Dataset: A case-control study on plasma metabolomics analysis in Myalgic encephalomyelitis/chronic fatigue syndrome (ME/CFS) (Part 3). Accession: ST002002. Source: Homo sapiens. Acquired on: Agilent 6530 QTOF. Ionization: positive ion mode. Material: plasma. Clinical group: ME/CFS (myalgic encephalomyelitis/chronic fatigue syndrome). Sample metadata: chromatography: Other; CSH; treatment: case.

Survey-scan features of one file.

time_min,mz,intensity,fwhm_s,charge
10.94,754.731,2.8e3,5,-
10.94,725.699,2.8e3,4,-
10.94,985.905,2.4e3,8,-
10.95,738.716,9.7e3,8,1
10.95,839.787,6.0e3,9,1
10.95,414.264,2.4e3,8,-
10.95,494.414,2.4e3,3,-
10.95,350.251,2.3e3,3,-
10.96,862.789,9.4e3,7,-
10.96,710.683,4.2e3,8,1
10.96,269.251,3.0e3,14,-
10.97,752.727,8.8e3,6,1
10.97,724.696,4.3e3,4,-
10.97,998.913,1.1e4,10,1
10.97,592.960,3.0e3,15,-
10.97,984.893,2.8e3,5,-
10.98,1012.927,6.6e3,7,1
10.98,238.211,4.8e3,23,-
10.98,889.796,2.6e3,3,-
10.99,863.789,5.9e3,6,-
10.99,136.063,2.7e3,2,-
11.00,1000.920,4.5e3,13,-
11.00,236.164,3.3e3,5,-
11.00,254.825,2.7e3,5,-
11.00,664.455,2.6e3,8,-
11.01,950.903,4.3e3,7,1
11.01,520.883,3.5e3,5,-
11.01,924.016,2.4e3,9,-
11.02,838.786,1.0e4,10,-
11.02,135.083,6.2e3,33,-
11.02,909.860,4.2e3,5,-
11.02,134.100,3.3e3,15,-
11.02,872.837,7.9e3,7,-
11.02,927.890,3.6e3,6,-
11.02,1013.928,3.6e3,4,-
11.02,937.890,2.8e3,6,-
11.03,938.900,4.9e3,6,-
11.04,976.918,6.4e3,9,-
11.04,188.056,5.7e3,8,-
11.05,895.777,9.9e3,6,-
11.05,910.858,4.0e3,5,-
11.05,977.909,2.5e3,2,-
11.05,670.640,2.3e3,9,-
11.06,911.874,1.1e4,6,1
11.06,868.826,9.0e3,6,-
11.06,916.831,7.6e3,9,-
11.06,956.907,4.8e3,3,-
11.06,265.144,2.6e3,6,-
11.06,411.185,2.4e3,14,-
11.06,724.690,2.4e3,7,1
11.06,860.808,2.4e3,5,-
11.07,267.255,6.5e3,24,-
11.07,748.044,2.6e3,24,-
11.07,917.830,1.1e4,7,-
11.07,435.321,4.5e3,21,-
11.07,861.804,2.8e3,6,-
11.07,544.922,2.4e3,25,-
11.07,560.953,2.4e3,15,-
11.08,383.354,2.5e3,5,-
11.09,300.285,4.8e3,13,1
11.11,138.906,3.9e3,48,-
11.11,726.709,3.5e3,8,-
11.12,300.149,5.7e3,7,-
11.12,750.702,2.6e3,9,-
11.12,1001.932,2.6e3,5,-
11.12,778.595,2.3e3,5,-
11.12,300.145,5.4e3,7,-
11.12,740.726,3.6e3,7,1
11.13,140.902,3.3e3,20,-
11.13,352.106,2.4e3,9,-
11.14,533.905,3.4e3,16,1
11.14,450.357,2.7e3,7,-
11.15,136.066,4.1e3,8,-
11.15,550.627,3.6e3,48,1
11.16,924.007,2.8e3,9,-
11.16,269.253,2.7e3,4,-
11.17,199.173,3.4e3,12,-
11.17,283.262,3.3e3,28,-
11.17,393.284,2.3e3,4,-
11.17,187.060,6.5e3,45,-
11.17,188.054,4.6e3,25,-
11.17,254.242,3.7e3,33,-
11.17,254.823,3.4e3,19,-
11.17,236.169,3.3e3,5,-
11.17,390.281,2.8e3,4,-
11.18,159.031,2.3e3,5,-
11.19,153.138,4.8e3,29,-
11.19,194.117,3.5e3,5,-
11.20,917.833,2.4e3,4,-
11.21,908.860,7.1e3,3,-
11.21,300.288,4.4e3,8,-
11.21,265.144,3.2e3,8,-
11.21,518.888,2.3e3,10,-
11.22,390.286,2.6e3,6,-
11.22,249.251,2.3e3,12,-
11.24,255.235,8.4e3,38,-
11.24,368.267,3.8e3,7,-
11.24,967.750,3.3e3,6,1
11.24,230.141,2.7e3,10,-
11.25,899.747,4.5e3,6,1
11.25,857.758,4.4e3,7,1
11.25,300.152,4.4e3,3,-
11.25,1002.939,4.1e3,13,-
11.25,945.860,2.9e3,5,-
11.25,167.152,2.9e3,11,-
11.25,136.068,2.6e3,4,-
11.26,1014.941,6.3e3,10,1
11.26,925.768,5.2e3,7,1
11.26,956.861,4.2e3,6,-
11.26,877.815,3.1e3,6,-
11.26,520.881,2.8e3,11,-
11.26,941.731,2.8e3,6,-
11.26,707.669,2.6e3,8,-
11.27,592.947,3.8e3,3,-
11.27,895.847,3.0e3,9,-
11.27,520.887,2.8e3,23,-
11.27,968.773,2.8e3,3,-
11.27,283.265,2.5e3,2,-
11.27,982.862,2.3e3,5,-
11.27,1001.928,8.7e3,4,-
11.27,135.084,7.2e3,37,-
11.28,957.862,4.2e3,11,1
11.28,752.567,3.1e3,18,-
11.30,381.278,3.0e3,4,-
11.31,560.950,2.6e3,14,-
11.32,314.777,3.2e3,5,-
11.32,390.280,2.4e3,6,-
11.33,670.648,3.6e3,6,-
11.33,766.728,2.3e3,9,-
11.34,697.662,2.8e3,5,-
11.35,238.213,4.2e3,5,-
11.36,750.695,6.0e3,7,1
11.36,727.641,5.3e3,4,1
11.36,435.320,5.0e3,5,-
11.36,947.896,2.7e3,7,-
11.36,740.728,5.3e3,7,-
11.36,236.167,4.9e3,31,-
11.36,907.864,4.7e3,2,-
11.36,265.145,2.9e3,8,-
11.36,494.409,2.3e3,24,-
11.37,754.738,7.3e3,6,1
11.37,764.719,6.8e3,5,1
11.37,727.648,6.0e3,4,-
11.37,741.729,4.1e3,7,-
11.37,726.707,3.8e3,6,-
11.37,752.558,2.5e3,5,-
11.38,764.724,7.1e3,7,1
11.38,749.692,6.7e3,5,-
11.38,300.289,4.3e3,12,-
11.38,946.899,4.1e3,4,-
11.38,837.806,3.4e3,6,-
11.38,712.693,3.1e3,6,-
11.38,194.117,3.1e3,8,-
11.38,890.820,2.5e3,8,-
11.38,254.826,2.4e3,3,-
11.39,892.831,1.1e4,9,1
11.39,778.741,6.8e3,7,1
11.39,300.144,6.3e3,4,-
11.39,862.820,5.3e3,6,-
11.39,866.815,3.8e3,8,1
11.39,150.026,2.6e3,16,-
11.39,272.257,2.3e3,4,-
11.40,836.802,3.4e3,5,-
11.40,520.888,2.9e3,17,1
11.40,258.100,2.4e3,13,-
11.40,766.581,2.3e3,9,-
11.41,195.122,4.0e3,33,-
11.41,151.091,2.6e3,4,-
11.41,863.821,3.5e3,6,1
11.41,269.248,2.9e3,18,-
11.41,214.089,2.6e3,8,-
11.42,918.850,5.0e3,8,-
11.42,230.141,3.1e3,7,-
11.43,548.926,3.8e3,32,-
11.43,200.074,3.1e3,7,-
11.45,453.228,9.7e3,41,-
11.45,520.878,2.9e3,3,-
11.45,323.194,2.7e3,18,-
11.46,195.221,2.3e3,17,-
11.46,440.216,5.0e3,21,-
11.46,450.361,3.3e3,12,-
11.46,544.917,2.4e3,4,-
11.47,426.200,5.2e3,23,-
11.48,283.258,2.6e3,4,-
11.49,230.137,2.5e3,7,-
11.49,146.068,2.3e3,11,-
11.50,435.321,5.4e3,16,1
11.50,533.906,3.5e3,23,-
11.51,236.166,4.8e3,18,-
11.51,302.144,4.2e3,12,-
11.51,352.108,2.7e3,8,-
11.51,314.778,2.4e3,17,-
11.52,167.153,3.0e3,7,-
11.52,250.987,2.6e3,15,-
11.53,121.118,8.9e3,8,-
11.53,199.176,3.0e3,5,-
11.55,338.092,5.4e3,24,-
11.56,228.102,3.5e3,4,-
11.56,450.351,2.4e3,8,-
11.57,254.242,3.7e3,10,-
